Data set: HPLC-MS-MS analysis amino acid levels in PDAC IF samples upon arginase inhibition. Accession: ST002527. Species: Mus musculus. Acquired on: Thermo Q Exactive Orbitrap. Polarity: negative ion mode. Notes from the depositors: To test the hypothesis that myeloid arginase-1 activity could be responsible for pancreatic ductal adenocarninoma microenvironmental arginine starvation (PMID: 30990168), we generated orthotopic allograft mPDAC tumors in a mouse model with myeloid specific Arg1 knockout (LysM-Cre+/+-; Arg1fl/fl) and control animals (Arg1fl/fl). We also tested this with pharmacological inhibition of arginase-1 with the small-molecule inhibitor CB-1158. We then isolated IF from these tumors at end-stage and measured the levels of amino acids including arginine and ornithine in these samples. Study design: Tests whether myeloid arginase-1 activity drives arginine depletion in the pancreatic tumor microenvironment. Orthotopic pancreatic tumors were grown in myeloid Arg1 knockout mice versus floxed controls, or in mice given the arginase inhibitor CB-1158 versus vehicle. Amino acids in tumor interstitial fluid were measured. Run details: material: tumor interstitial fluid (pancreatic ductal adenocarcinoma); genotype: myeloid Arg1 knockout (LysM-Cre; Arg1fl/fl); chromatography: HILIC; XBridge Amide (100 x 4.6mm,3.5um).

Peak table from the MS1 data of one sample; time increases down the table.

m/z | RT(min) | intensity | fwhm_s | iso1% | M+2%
444.0331 | 9.07 | 1.2e5 | 19 | - | -
496.1781 | 9.07 | 1.1e5 | 6 | - | -
326.1111 | 9.07 | 1.1e5 | 7 | - | -
106.0395 | 9.07 | 9.1e4 | 9 | - | -
160.8925 | 9.07 | 8.2e4 | 12 | - | -
307.0928 | 9.07 | 8.2e4 | 6 | - | -
130.0807 | 9.07 | 7.3e4 | 14 | - | -
190.0358 | 9.07 | 7.1e4 | 10 | - | -
274.0446 | 9.07 | 6.8e4 | 6 | - | -
75.0130 | 9.07 | 6.3e4 | 7 | - | -
288.0603 | 9.07 | 6.3e4 | 10 | - | -
164.8958 | 9.07 | 5.0e4 | 7 | - | -
144.0457 | 9.07 | 4.8e4 | 19 | - | -
268.9832 | 9.09 | 3.9e5 | 14 | - | -
229.0229 | 9.09 | 3.8e5 | 12 | - | -
272.0653 | 9.09 | 2.7e5 | 10 | - | -
347.0404 | 9.09 | 2.5e5 | 14 | - | -
300.0489 | 9.09 | 1.5e5 | 16 | - | -
199.0014 | 9.09 | 1.5e5 | 17 | - | -
186.0382 | 9.09 | 1.4e5 | 9 | - | -
281.0877 | 9.09 | 1.3e5 | 14 | - | -
299.9894 | 9.09 | 8.0e4 | 7 | - | -
105.0457 | 9.09 | 7.6e4 | 32 | - | -
159.8939 | 9.09 | 6.7e4 | 10 | - | -
121.0139 | 9.09 | 6.5e4 | 7 | - | -
177.9677 | 9.09 | 6.2e4 | 7 | - | -
190.0455 | 9.09 | 6.1e4 | 9 | - | -
276.0787 | 9.09 | 5.8e4 | 10 | - | -
180.0377 | 9.09 | 4.7e4 | 10 | - | -
326.9997 | 9.09 | 4.5e4 | 9 | - | -
303.9967 | 9.09 | 3.5e4 | 9 | - | -
156.9830 | 9.12 | 7.6e5 | 10 | - | -
375.0596 | 9.12 | 5.6e5 | 7 | - | -
206.0193 | 9.12 | 5.4e5 | 10 | - | -
261.0503 | 9.12 | 4.0e5 | 9 | - | -
252.0392 | 9.12 | 3.6e5 | 9 | - | -
221.0666 | 9.12 | 3.3e5 | 14 | - | -
89.0480 | 9.12 | 2.3e5 | 7 | - | -
143.0349 | 9.12 | 2.2e5 | 17 | - | -
266.9676 | 9.12 | 2.2e5 | 14 | - | -
89.0025 | 9.12 | 2.1e5 | 12 | - | -
326.9892 | 9.12 | 2.0e5 | 13 | - | -
243.0277 | 9.12 | 1.6e5 | 13 | - | -
387.1147 | 9.12 | 1.6e5 | 9 | - | -
221.0307 | 9.12 | 1.5e5 | 6 | - | -
366.9608 | 9.12 | 1.3e5 | 13 | - | -
217.0117 | 9.12 | 1.3e5 | 7 | - | -
143.0717 | 9.12 | 1.2e5 | 99 | - | -
162.8937 | 9.12 | 1.2e5 | 10 | - | -
364.9453 | 9.12 | 1.1e5 | 13 | - | -
329.0305 | 9.12 | 1.0e5 | 12 | - | -
384.9961 | 9.12 | 9.5e4 | 12 | - | -
377.0577 | 9.12 | 8.1e4 | 7 | - | -
221.9841 | 9.12 | 7.8e4 | 14 | - | -
89.4176 | 9.12 | 7.5e4 | 7 | - | -
397.9668 | 9.12 | 6.9e4 | 10 | - | -
330.8799 | 9.12 | 5.6e4 | 12 | - | -
370.0432 | 9.12 | 5.5e4 | 7 | - | -
161.8939 | 9.12 | 5.3e4 | 9 | - | -
108.9019 | 9.12 | 4.9e4 | 16 | - | -
401.9740 | 9.12 | 4.6e4 | 6 | - | -
350.0161 | 9.12 | 4.6e4 | 10 | - | -
366.9864 | 9.12 | 4.4e4 | 6 | - | -
180.0595 | 9.12 | 4.0e4 | 7 | - | -
360.9848 | 9.14 | 2.3e5 | 13 | - | -
499.1070 | 9.14 | 1.7e5 | 10 | - | -
473.0363 | 9.14 | 1.5e5 | 10 | - | -
89.1128 | 9.14 | 1.5e5 | 14 | - | -
421.0059 | 9.14 | 1.0e5 | 14 | - | -
289.9949 | 9.14 | 6.3e4 | 7 | - | -
281.9787 | 9.14 | 4.7e4 | 9 | - | -
398.0270 | 9.14 | 3.2e4 | 7 | - | -
458.9620 | 9.17 | 1.3e5 | 12 | - | -
88.9374 | 9.17 | 6.2e4 | 32 | - | -
412.9570 | 9.17 | 5.9e4 | 17 | - | -
319.0439 | 9.17 | 5.7e4 | 9 | - | -
157.0430 | 9.19 | 4.7e5 | 10 | - | -
194.9370 | 9.19 | 3.0e5 | 10 | - | -
330.8702 | 9.19 | 2.8e5 | 9 | - | -
201.0170 | 9.19 | 1.8e5 | 17 | - | -
439.0866 | 9.19 | 1.5e5 | 10 | - | -
314.9801 | 9.19 | 9.3e4 | 17 | - | -
212.0332 | 9.19 | 8.5e4 | 17 | - | -
189.0515 | 9.19 | 7.6e4 | 22 | - | -
267.9631 | 9.19 | 6.3e4 | 13 | - | -
462.9218 | 9.19 | 5.2e4 | 7 | - | -
180.0876 | 9.19 | 4.8e4 | 13 | - | -
259.0221 | 9.19 | 4.6e4 | 13 | - | -
89.0371 | 9.19 | 4.5e4 | 13 | - | -
98.9558 | 9.19 | 4.4e4 | 10 | - | -
424.9653 | 9.19 | 4.0e4 | 9 | - | -
333.0593 | 9.21 | 4.9e5 | 10 | 14 | -
172.0018 | 9.21 | 3.8e5 | 19 | - | -
186.0174 | 9.21 | 3.7e5 | 17 | - | -
156.5826 | 9.21 | 2.1e5 | 16 | - | -
172.9858 | 9.21 | 1.6e5 | 19 | - | -
428.8751 | 9.21 | 1.3e5 | 12 | - | -
428.8470 | 9.21 | 1.3e5 | 10 | - | -
232.8930 | 9.21 | 1.2e5 | 9 | - | -
275.0884 | 9.21 | 1.2e5 | 9 | - | -
404.9169 | 9.21 | 1.2e5 | 12 | - | -
268.9471 | 9.21 | 8.7e4 | 13 | - | -
162.9573 | 9.21 | 8.0e4 | 14 | - | -
118.9308 | 9.21 | 7.8e4 | 13 | - | -
292.9141 | 9.21 | 6.9e4 | 7 | - | -
232.9207 | 9.21 | 6.4e4 | 12 | - | -
313.0443 | 9.21 | 6.4e4 | 9 | - | -
332.8679 | 9.21 | 6.2e4 | 7 | - | -
362.0864 | 9.21 | 5.4e4 | 6 | - | -
232.9025 | 9.21 | 4.9e4 | 10 | - | -
341.0050 | 9.21 | 4.5e4 | 10 | - | -
359.0279 | 9.21 | 4.4e4 | 9 | - | -
366.9245 | 9.21 | 3.7e4 | 7 | - | -
269.9787 | 9.21 | 3.3e4 | 6 | - | -
240.9522 | 9.24 | 5.2e5 | 13 | - | -
436.9069 | 9.24 | 4.2e5 | 10 | 11 | 31
310.9345 | 9.24 | 3.1e5 | 13 | - | -
328.9006 | 9.24 | 3.0e5 | 14 | - | -
157.4016 | 9.24 | 3.0e5 | 12 | - | -
156.7833 | 9.24 | 2.9e5 | 7 | - | -
408.9116 | 9.24 | 2.8e5 | 12 | - | -
157.0034 | 9.24 | 2.2e5 | 20 | - | -
382.9561 | 9.24 | 2.0e5 | 12 | - | -
426.8777 | 9.24 | 1.9e5 | 12 | - | -
157.0053 | 9.24 | 1.9e5 | 16 | - | -
330.8980 | 9.24 | 1.5e5 | 12 | - | -
128.9595 | 9.24 | 1.2e5 | 16 | - | -
230.9235 | 9.24 | 1.2e5 | 14 | - | -
431.0370 | 9.24 | 1.0e5 | 9 | - | -
242.9501 | 9.24 | 9.3e4 | 12 | - | -
480.9325 | 9.24 | 8.2e4 | 10 | - | -
410.9096 | 9.24 | 8.0e4 | 10 | - | -
139.9759 | 9.24 | 7.9e4 | 14 | - | -
312.9328 | 9.24 | 7.2e4 | 6 | - | -
264.1088 | 9.24 | 6.2e4 | 12 | - | -
158.9702 | 9.24 | 6.1e4 | 12 | - | -
258.9637 | 9.24 | 5.1e4 | 9 | - | -
110.8990 | 9.24 | 4.2e4 | 14 | - | -
286.9765 | 9.24 | 3.8e4 | 7 | - | -
157.1973 | 9.26 | 4.2e5 | 7 | - | -
158.9835 | 9.26 | 8.9e4 | 9 | - | -
235.0814 | 9.26 | 5.7e4 | 13 | - | -
454.9013 | 9.26 | 3.5e4 | 9 | - | -
88.2383 | 9.26 | 3.1e4 | 6 | - | -
356.9405 | 9.29 | 1.8e5 | 13 | - | -
454.9183 | 9.29 | 1.8e5 | 12 | - | -
284.9785 | 9.29 | 1.7e5 | 14 | - | -
228.0644 | 9.29 | 1.5e5 | 16 | - | -
158.9821 | 9.29 | 1.3e5 | 13 | - | -
91.0302 | 9.29 | 1.3e5 | 118 | - | -
352.9225 | 9.29 | 1.1e5 | 7 | - | -
307.1145 | 9.29 | 8.4e4 | 11 | - | -
452.9020 | 9.29 | 8.3e4 | 10 | - | -
352.9630 | 9.29 | 7.2e4 | 9 | - | -
226.0123 | 9.29 | 5.8e4 | 22 | - | -
157.9125 | 9.31 | 2.2e5 | 9 | - | -
156.0775 | 9.31 | 2.1e5 | 13 | - | -
157.9093 | 9.31 | 1.6e5 | 13 | - | -
97.9769 | 9.31 | 1.4e5 | 16 | - | -
257.9694 | 9.31 | 1.1e5 | 14 | - | -
490.9143 | 9.31 | 7.9e4 | 9 | - | -
157.0139 | 9.33 | 2.2e5 | 14 | - | -
157.0613 | 9.33 | 2.1e5 | 17 | - | -
156.9219 | 9.33 | 1.9e5 | 10 | - | -
392.9377 | 9.33 | 1.8e5 | 11 | - | -
366.9820 | 9.33 | 1.4e5 | 10 | - | -
160.9928 | 9.33 | 1.2e5 | 14 | - | -
89.0369 | 9.33 | 4.8e4 | 10 | - | -
224.9782 | 9.36 | 5.2e5 | 14 | - | -
420.9329 | 9.36 | 4.6e5 | 10 | - | -
156.9682 | 9.36 | 2.8e5 | 17 | - | -
141.3679 | 9.36 | 2.5e5 | 14 | - | -
294.9603 | 9.36 | 2.2e5 | 9 | - | -
312.9265 | 9.36 | 1.9e5 | 10 | - | -
422.9309 | 9.36 | 1.6e5 | 7 | - | -
410.9031 | 9.36 | 1.6e5 | 9 | - | -
82.0033 | 9.36 | 1.4e5 | 6 | - | -
214.9496 | 9.36 | 1.0e5 | 11 | - | -
438.9449 | 9.36 | 8.8e4 | 10 | - | -
292.9238 | 9.36 | 6.2e4 | 7 | - | -
157.0113 | 9.38 | 2.3e5 | 23 | - | -
269.0044 | 9.38 | 2.1e5 | 14 | - | -
194.9464 | 9.38 | 1.7e5 | 16 | - | -
394.9300 | 9.38 | 1.6e5 | 14 | - | -
476.9333 | 9.38 | 1.3e5 | 13 | - | -
314.9239 | 9.38 | 1.3e5 | 10 | - | -
448.9847 | 9.38 | 1.1e5 | 11 | - | -
314.9056 | 9.38 | 9.3e4 | 7 | - | -
324.9535 | 9.38 | 8.9e4 | 13 | - | -
396.9272 | 9.38 | 7.9e4 | 10 | - | -
141.0510 | 9.38 | 7.6e4 | 10 | - | -
412.9010 | 9.38 | 6.9e4 | 7 | - | -
404.9588 | 9.41 | 5.9e5 | 11 | - | -
140.8401 | 9.41 | 5.0e5 | 7 | - | -
140.6680 | 9.41 | 5.0e5 | 6 | - | -
486.9617 | 9.41 | 3.6e5 | 16 | - | -
376.9638 | 9.41 | 3.2e5 | 10 | - | -
351.0077 | 9.41 | 2.7e5 | 17 | - | -
278.9862 | 9.41 | 2.7e5 | 17 | - | -
225.0614 | 9.41 | 2.1e5 | 13 | - | -
